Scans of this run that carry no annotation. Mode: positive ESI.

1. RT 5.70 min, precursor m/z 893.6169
# m/z,rel. int.
369.2783,7
387.2897,7
388.2908,3
395.2935,3
397.3072,16
398.3157,5
415.3195,15
416.3244,6
443.3130,11
444.3166,3
445.2910,9
468.3681,7
469.3734,3
471.3064,35
472.3082,10
473.3221,100
474.3246,25
475.3250,3

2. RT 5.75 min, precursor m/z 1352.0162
# m/z,rel. int.
397.3078,31
398.3111,9
399.3146,1
415.3182,100
416.3217,28
417.3253,4
433.3276,3
434.3315,1
865.6574,2
866.6619,1
883.6672,7
884.6703,4
885.6719,1
901.6768,22
902.6803,13
903.6826,4

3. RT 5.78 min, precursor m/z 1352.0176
# m/z,rel. int.
397.3085,31
398.3132,10
399.3109,1
415.3185,100
416.3214,27
417.3249,5
433.3262,3
865.6558,1
883.6713,4
884.6747,3
901.6815,11
902.6818,7
903.6926,2

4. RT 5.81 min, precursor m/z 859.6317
# m/z,rel. int.
213.1567,4
227.1824,3
253.1982,3
287.2027,3
337.2507,3
355.2622,73
356.2646,23
373.2742,44
374.2777,12
379.2943,3
397.3084,100
398.3143,30
399.3115,5
415.2097,3
415.3187,61
416.3245,18
417.3254,3
473.3221,5

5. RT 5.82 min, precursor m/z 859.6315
# m/z,rel. int.
201.1646,3
215.1756,3
261.1817,3
287.2053,4
337.2572,5
355.1894,4
355.2596,59
356.2635,21
373.2741,42
374.2707,8
379.2990,6
380.2902,2
397.3088,100
398.3096,28
399.3175,6
415.3171,60
416.3212,18
473.3174,5

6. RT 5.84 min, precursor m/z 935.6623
# m/z,rel. int.
397.3120,13
398.3116,5
411.3176,5
415.3226,12
416.3239,5
429.3351,4
471.3100,4
473.3212,100
474.3266,28
475.2658,4
475.3265,4
483.3082,7
485.3211,30
486.3279,10
487.3390,23
488.3386,4
489.2982,6
507.2927,5

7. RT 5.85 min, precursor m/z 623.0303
# m/z,rel. int.
287.9469,7
289.9436,9
291.9393,6
331.9558,14
333.9477,7
351.9612,10
353.9537,5
393.9682,24
413.9760,15
415.9715,14
455.9880,24
457.9822,8
475.9880,24
477.9894,44
540.0076,100
541.0087,15
558.0124,32
623.0324,98

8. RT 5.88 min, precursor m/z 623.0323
# m/z,rel. int.
274.9298,5
289.9386,6
291.9395,5
329.9570,6
331.9552,13
351.9593,10
353.9534,8
393.9692,22
413.9719,16
415.9773,16
455.9897,22
457.9833,8
475.9916,23
477.9900,40
540.0062,100
541.0077,16
558.0159,37
623.0294,96

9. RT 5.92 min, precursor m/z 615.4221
# m/z,rel. int.
108.0897,3
193.1188,3
207.1016,3
251.1284,4
255.1268,3
333.2334,4
337.2507,4
355.2734,10
384.1244,3
414.1711,3
431.2782,5
473.3353,4
485.3147,7
501.2958,4
507.3022,4
523.3013,3
613.3882,9
615.4237,100

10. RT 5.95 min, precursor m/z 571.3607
# m/z,rel. int.
147.1202,4
183.0620,6
184.0761,7
185.0556,4
213.1637,3
293.0265,4
337.2539,3
355.2664,6
357.0941,3
464.2670,4
472.2865,3
475.3469,5
553.2444,3
555.3574,3
569.2443,4
569.3017,3
569.3434,5
571.3618,100

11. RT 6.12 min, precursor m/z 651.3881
# m/z,rel. int.
109.1037,2
136.0527,1
140.0645,1
155.1065,1
184.0782,5
251.1164,2
253.2026,2
261.1108,2
356.2538,3
413.2638,2
431.2191,1
431.2733,3
478.3129,1
594.4055,1
597.4164,2
607.3795,1
649.3861,2
651.3854,100

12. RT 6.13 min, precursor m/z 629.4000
# m/z,rel. int.
193.1214,9
199.1498,11
209.1322,11
211.1502,9
213.1626,13
221.1182,26
239.1278,100
240.1316,11
295.2064,8
319.2432,14
337.2514,60
338.2586,16
355.2628,30
356.2640,11
575.3688,39
576.3776,16
626.3971,22
627.3984,13

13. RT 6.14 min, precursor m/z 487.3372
# m/z,rel. int.
132.9904,2
133.0844,2
134.0924,3
153.0848,2
165.1125,2
184.0990,2
195.0669,6
207.0994,2
233.1959,2
237.1615,2
251.0737,4
251.1259,9
447.2292,3
453.2272,3
453.2879,3
485.2160,7
485.3229,100
487.3316,39

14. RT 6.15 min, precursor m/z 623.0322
# m/z,rel. int.
168.0044,5
287.9474,7
289.9453,7
331.9517,11
351.9573,7
353.9538,6
393.9699,22
413.9755,14
415.9708,17
455.9865,22
457.9855,8
475.9950,26
477.9877,42
478.9706,7
540.0047,100
541.0147,13
558.0169,30
623.0323,88

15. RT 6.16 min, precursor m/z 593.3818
# m/z,rel. int.
135.1167,14
175.1160,13
179.0707,23
209.1316,11
211.1516,12
213.1630,12
215.1897,11
221.1166,38
227.1422,19
239.1294,100
240.1346,22
293.2214,12
295.2101,11
319.2367,28
337.2459,40
338.2534,18
575.3785,19
576.3658,14

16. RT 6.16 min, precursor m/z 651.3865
# m/z,rel. int.
142.9504,1
171.1074,1
184.0679,2
190.0472,1
219.2088,1
223.1379,2
241.1545,1
261.1135,3
314.1304,1
326.2169,1
355.2393,1
355.2597,2
431.2775,5
432.2722,1
433.2308,1
649.2744,1
649.3408,2
651.3869,100

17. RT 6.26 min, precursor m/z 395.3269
# m/z,rel. int.
105.0692,19
107.0901,33
119.0857,20
133.1023,25
145.1000,35
147.1131,31
159.1168,79
171.1213,29
173.1364,47
185.1360,25
199.1485,30
213.1638,42
215.1814,33
227.1807,45
241.1938,29
253.1891,32
255.2080,35
395.3261,100

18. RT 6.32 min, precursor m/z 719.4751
# m/z,rel. int.
184.0747,9
195.0692,4
221.1138,5
249.1097,24
250.1092,5
251.1279,100
252.0955,5
252.1302,10
253.1334,2
253.1915,3
267.1248,4
397.3111,3
629.4199,5
647.4296,20
648.4255,10
665.4415,23
666.4438,11
667.4406,3

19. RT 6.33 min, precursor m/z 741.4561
# m/z,rel. int.
150.0377,7
173.1350,7
253.1971,8
305.1066,8
337.2505,8
349.2626,11
350.2597,7
416.2442,10
459.2724,10
485.3279,7
679.3938,10
679.4442,14
680.4648,17
723.4338,39
724.4612,11
739.4024,12
739.4550,9
741.4559,100

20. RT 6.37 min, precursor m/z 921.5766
# m/z,rel. int.
337.2470,8
355.2593,34
356.2651,9
361.2833,8
373.2705,23
374.2761,10
379.2959,32
380.3002,10
397.3065,30
398.3174,10
415.3159,11
751.5648,14
769.5732,9
823.6072,17
824.6113,7
841.6197,100
842.6226,46
843.6329,13

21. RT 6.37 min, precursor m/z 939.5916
# m/z,rel. int.
337.2519,24
355.2611,64
373.2734,46
379.2984,52
397.3065,69
415.3206,31
751.5673,48
752.5776,27
769.5786,74
770.5753,47
787.5889,97
788.5944,60
805.6019,76
806.6089,60
823.6075,62
824.6190,41
841.6224,100
842.6186,33

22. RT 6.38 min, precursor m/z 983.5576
# m/z,rel. int.
161.0629,2
199.0102,3
355.2364,2
486.3323,2
577.3003,2
769.9398,2
841.6190,3
864.6350,2
865.6276,2
881.6214,3
883.5221,2
978.5381,3
979.5247,4
980.4135,2
980.5063,2
981.4963,3
981.5333,4
983.5600,100

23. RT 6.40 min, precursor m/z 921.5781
# m/z,rel. int.
337.2491,10
355.2610,49
356.2609,10
361.2913,8
373.2702,25
379.2983,38
397.3073,40
398.3045,9
415.3201,15
751.5621,13
769.5822,9
787.5665,8
823.6088,12
824.6192,8
841.6176,100
842.5394,13
842.6225,53
843.6270,15

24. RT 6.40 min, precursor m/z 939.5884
# m/z,rel. int.
337.2498,32
355.2608,75
373.2710,43
379.2973,57
397.3104,84
398.3032,27
415.3159,39
752.5783,26
769.5860,80
770.5768,44
787.5859,85
788.5939,63
805.5982,100
806.6021,54
823.6179,69
824.6060,32
841.6216,79
842.6315,58

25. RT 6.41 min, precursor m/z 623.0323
# m/z,rel. int.
287.9512,5
329.9543,5
331.9544,9
351.9591,9
373.9630,5
393.9696,20
395.9655,5
413.9786,13
415.9711,12
455.9854,19
457.9848,7
475.9915,23
477.9880,35
478.9926,6
540.0059,100
541.0045,11
558.0152,33
623.0330,87

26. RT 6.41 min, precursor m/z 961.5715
# m/z,rel. int.
413.2644,16
437.3032,20
438.2763,8
455.3168,23
456.3107,11
535.2531,8
845.5898,15
863.6055,38
864.6057,27
881.4440,10
881.6194,100
882.6115,55
883.5922,12
883.6302,17
943.4558,9
943.5556,41
944.5396,21
945.5567,8

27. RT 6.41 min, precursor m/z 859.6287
# m/z,rel. int.
251.1798,17
337.2516,100
338.2272,18
338.2683,19
353.2371,21
355.2618,61
373.2866,17
379.2862,34
397.3019,51
415.3288,34
733.5416,30
751.5630,68
752.5703,34
769.5737,59
770.5859,45
787.5876,65
788.5825,28
805.6163,27

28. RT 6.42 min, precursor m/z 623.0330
# m/z,rel. int.
125.9940,5
269.9332,7
289.9432,10
290.9288,6
331.9536,15
351.9609,14
393.9721,19
411.9806,6
413.9417,7
413.9825,15
415.9729,17
455.9887,24
475.9932,28
477.9870,33
540.0050,100
541.0081,12
558.0173,28
623.0331,93

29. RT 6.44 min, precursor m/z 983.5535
# m/z,rel. int.
104.1050,7
120.0223,7
140.0722,11
163.1498,6
175.0397,8
245.1448,5
355.2671,6
489.2962,6
541.3966,7
555.2299,9
573.2459,7
577.3016,8
595.2872,8
599.4100,7
785.2159,6
979.5144,7
980.5008,6
983.5569,100

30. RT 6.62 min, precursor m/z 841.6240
# m/z,rel. int.
184.0736,32
319.2425,14
335.2310,15
337.2512,100
338.2523,18
353.2473,12
379.2979,19
415.3139,12
733.5465,15
735.5750,12
751.5670,18
753.5794,21
769.5797,35
770.5703,20
787.5839,94
788.5895,44
789.6011,22
805.5992,12

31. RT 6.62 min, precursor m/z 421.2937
# m/z,rel. int.
163.1201,7
165.1295,10
184.0721,14
185.1351,10
193.1216,9
195.0674,19
209.1183,100
210.1216,9
211.0568,7
223.1335,8
239.1844,9
251.1260,72
252.1339,23
269.1396,10
355.2208,7
361.2736,7
399.3212,7
419.2744,8

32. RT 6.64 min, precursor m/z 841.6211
# m/z,rel. int.
253.1929,10
319.2383,12
335.2353,44
336.2402,9
337.2510,45
353.2429,32
355.2620,8
371.2570,16
381.3145,8
751.5637,14
752.5713,9
769.5717,42
770.5792,20
787.5865,100
788.5878,52
789.5957,18
805.5858,9
805.6143,9

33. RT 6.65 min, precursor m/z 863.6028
# m/z,rel. int.
168.0367,1
180.0443,1
184.0716,4
255.1640,1
292.1050,2
314.9790,2
352.2496,1
355.2661,1
461.2998,2
667.4862,2
788.5980,1
788.6367,1
789.6005,2
790.6270,1
808.5618,1
822.2952,1
861.5787,3
863.6010,100

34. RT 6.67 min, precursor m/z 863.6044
# m/z,rel. int.
95.0872,1
140.0708,1
184.0769,3
228.0701,1
307.2117,1
355.2524,1
381.2649,1
542.4800,1
553.1513,1
586.1395,1
725.5483,1
788.5859,1
788.6190,1
807.6024,1
807.6436,1
816.9584,1
861.5776,6
863.5996,100

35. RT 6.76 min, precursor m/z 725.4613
# m/z,rel. int.
146.9862,2
184.0732,6
233.0706,1
251.1268,2
289.0845,1
365.2771,1
445.2226,1
449.2912,1
520.5051,1
542.4857,10
543.5013,6
577.2843,1
601.4545,1
666.4733,5
667.4993,3
723.3651,1
723.4484,13
725.4612,100

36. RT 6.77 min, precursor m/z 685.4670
# m/z,rel. int.
145.0972,9
183.0646,6
184.0707,10
195.1043,100
199.1489,10
209.1165,8
237.0701,10
237.1087,40
249.1118,25
251.1308,84
252.1321,8
255.1211,31
355.2630,9
399.3263,17
621.9507,7
622.0068,12
635.4339,26
649.4290,8

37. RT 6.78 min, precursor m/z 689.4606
# m/z,rel. int.
147.1192,2
159.1225,3
184.0742,5
195.1022,100
196.1044,12
237.1120,38
251.1016,2
253.2019,4
255.1216,17
255.2065,2
256.1201,5
399.3240,10
400.3299,6
635.3391,2
635.4310,13
636.3901,3
636.4395,4
687.3240,2

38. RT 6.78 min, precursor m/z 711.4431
# m/z,rel. int.
140.0652,2
184.0812,3
207.1111,2
260.1260,2
295.0218,3
355.2452,4
372.8689,2
390.8193,2
466.2611,2
475.3131,3
476.3305,3
511.2234,2
693.4120,3
711.4445,100

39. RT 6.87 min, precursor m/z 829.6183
# m/z,rel. int.
133.0942,8
184.0763,100
185.0821,15
213.1674,12
255.2057,9
319.2357,9
337.2545,17
349.2760,10
355.2618,20
367.2985,13
721.5388,10
721.5883,13
722.5765,11
739.5422,13
739.5638,16
740.5551,11
757.5778,12
758.5931,10

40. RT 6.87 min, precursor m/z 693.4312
# m/z,rel. int.
135.0850,2
184.0767,8
185.0803,3
195.1091,2
223.0903,2
237.1056,4
261.1056,2
283.2029,3
357.1884,3
357.2425,5
359.2484,2
365.2830,2
383.2397,2
388.2387,2
473.3112,7
591.3982,2
693.4322,100

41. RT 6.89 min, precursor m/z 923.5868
# m/z,rel. int.
335.2369,29
337.2505,28
338.2555,16
735.5675,86
736.5258,15
736.5764,52
753.5821,100
754.5880,61
771.5878,92
772.6025,55
773.6104,16
789.6017,68
790.5438,22
790.6053,52
791.6168,20
807.6061,19
869.5394,15
922.0156,46

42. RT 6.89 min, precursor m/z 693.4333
# m/z,rel. int.
118.9848,2
184.0728,10
185.0251,3
231.1116,2
241.1410,3
266.9534,2
295.2346,2
357.2374,8
400.3365,3
473.3016,3
474.3190,3
497.2922,3
544.2855,2
691.4019,4
693.4282,100

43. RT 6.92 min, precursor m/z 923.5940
# m/z,rel. int.
337.2502,34
355.2605,11
399.3295,10
735.5717,69
736.5720,30
737.5842,10
753.4622,9
753.5812,100
754.5887,51
755.5837,13
771.5917,83
772.5937,42
773.5871,16
789.6073,47
790.6113,22
807.6147,17
869.5554,11
922.0224,21

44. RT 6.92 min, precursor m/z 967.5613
# m/z,rel. int.
168.0771,4
184.0780,8
249.1103,4
283.2800,4
289.1217,4
355.2598,4
373.0270,4
393.0648,4
637.3639,5
753.7539,4
847.5685,4
848.4958,6
865.6006,4
967.5698,100

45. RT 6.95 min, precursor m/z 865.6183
# m/z,rel. int.
441.2907,1
441.7977,1
736.5732,1
737.5806,1
754.5855,1
755.5902,1
772.5952,1
773.5978,1
862.6161,1
863.1125,1
863.6103,2
865.6187,100

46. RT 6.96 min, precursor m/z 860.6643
# m/z,rel. int.
335.2384,14
337.2529,47
355.2626,12
441.2916,17
735.5725,88
736.5724,46
737.5778,12
753.5830,100
754.5886,66
755.5945,16
771.5961,89
772.5934,54
773.6014,14
789.6017,63
790.6073,30
807.6127,18
825.6204,14
843.6385,17

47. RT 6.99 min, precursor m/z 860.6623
# m/z,rel. int.
335.2348,17
337.2495,28
355.2593,11
441.2952,19
735.5704,69
736.5778,44
737.5845,12
753.5828,100
754.5864,56
755.5815,16
771.5954,86
772.5966,44
773.6031,14
789.6029,53
790.6060,32
807.6151,21
808.6198,13
843.6357,15

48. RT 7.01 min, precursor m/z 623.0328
# m/z,rel. int.
125.9964,5
247.9329,5
287.9423,6
289.9415,11
331.9465,10
351.9634,7
393.9670,20
413.9738,16
415.9651,11
455.9803,15
457.9825,6
475.9959,23
477.9882,43
540.0037,100
541.0069,10
558.0191,35
559.0183,7
623.0292,89

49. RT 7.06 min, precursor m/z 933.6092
# m/z,rel. int.
184.0676,2
226.9582,3
313.2706,3
355.2595,3
696.3817,3
772.5966,3
863.5562,3
863.6157,4
865.3607,4
865.4615,6
865.6191,100
866.3641,3
866.4252,3
866.6207,37
867.5380,5
867.6341,14
868.6467,5
933.6073,13

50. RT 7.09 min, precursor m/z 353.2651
# m/z,rel. int.
113.0907,5
119.0563,5
125.0050,15
131.0735,8
133.0674,4
184.0744,100
185.0855,5
211.1524,5
213.1633,11
251.2096,4
264.2665,46
265.2676,7
266.2528,5
266.2774,5

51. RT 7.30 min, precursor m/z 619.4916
# m/z,rel. int.
289.9445,6
290.9216,7
291.9376,7
331.9479,13
351.9537,9
353.9557,7
393.9649,29
413.9757,24
415.9702,18
455.9882,22
457.9824,12
475.9902,22
477.9901,44
478.9891,6
540.0050,100
540.9844,10
541.0131,13
558.0148,26

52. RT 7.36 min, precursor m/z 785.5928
# m/z,rel. int.
184.0741,100
199.1554,9
213.1709,9
323.2688,20
324.2755,14
341.2849,9
542.4570,7
666.4714,9
677.5182,26
678.4738,8
678.5236,10
695.5413,25
696.5352,11
713.5419,14
713.5800,12
714.5592,9
725.5698,8
731.5590,7

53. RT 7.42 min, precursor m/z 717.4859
# m/z,rel. int.
135.0035,1
171.1181,2
184.0744,42
185.0793,3
185.1192,1
186.0813,2
256.1391,2
265.0901,2
265.1436,100
266.1473,11
267.1329,2
283.1542,2
308.9299,2
399.3265,3
511.2195,2
663.4429,3
664.4703,2
715.4719,3

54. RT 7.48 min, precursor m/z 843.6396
# m/z,rel. int.
184.0388,9
184.0748,100
335.2414,12
337.2505,15
338.2519,11
355.2459,20
356.2554,9
725.5295,8
735.5780,26
736.5760,12
753.5557,27
753.6017,26
754.5837,18
771.5426,13
771.5986,16
772.6158,14
773.5964,7
789.5733,11

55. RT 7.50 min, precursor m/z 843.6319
# m/z,rel. int.
184.0733,100
185.0753,11
192.0057,6
335.2137,11
335.2448,9
337.2495,11
355.2576,11
355.2761,12
381.3235,7
666.4847,6
735.5659,25
736.5562,8
753.5798,24
754.5828,13
771.5843,8
771.6350,8
772.5910,9
789.6140,9

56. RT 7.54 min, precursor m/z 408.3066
# m/z,rel. int.
136.0472,5
150.0957,12
178.1230,27
179.1208,8
184.0372,5
184.0728,100
185.0762,7
192.1396,12
194.1419,5
206.1462,6
207.1537,7
248.1634,5
249.1732,5
250.1759,99
251.1630,7
264.2704,21
266.1704,32
268.1735,6

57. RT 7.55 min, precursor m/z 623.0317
# m/z,rel. int.
125.9956,9
289.9429,7
290.9301,7
331.9500,12
351.9615,13
354.9418,6
393.9700,21
395.9647,7
413.9776,13
415.9700,16
455.9886,21
475.9903,22
477.9913,43
478.9928,8
540.0069,100
541.0038,14
558.0153,36
623.0336,99

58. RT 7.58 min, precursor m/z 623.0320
# m/z,rel. int.
204.9722,5
289.9409,7
290.9317,8
331.9510,13
351.9590,8
352.9405,6
393.9713,28
413.9737,13
415.9665,11
416.9647,8
455.9882,19
457.9692,6
475.9887,23
477.9830,30
540.0061,100
541.0066,8
558.0167,34
623.0307,87

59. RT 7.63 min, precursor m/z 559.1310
# m/z,rel. int.
158.9633,9
279.1294,6
459.3367,5
505.3062,5
559.1241,100

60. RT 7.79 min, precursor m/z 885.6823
# m/z,rel. int.
184.0737,25
253.1892,19
271.2069,20
377.2855,24
379.2997,37
381.3192,25
777.6152,100
778.5664,24
778.6203,68
795.6316,98
796.5837,31
796.6342,45
797.6328,30
813.6285,62
814.6451,46
815.6519,21
831.6362,35
832.6537,36

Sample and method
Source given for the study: animalia
Acquired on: maXis
Preparation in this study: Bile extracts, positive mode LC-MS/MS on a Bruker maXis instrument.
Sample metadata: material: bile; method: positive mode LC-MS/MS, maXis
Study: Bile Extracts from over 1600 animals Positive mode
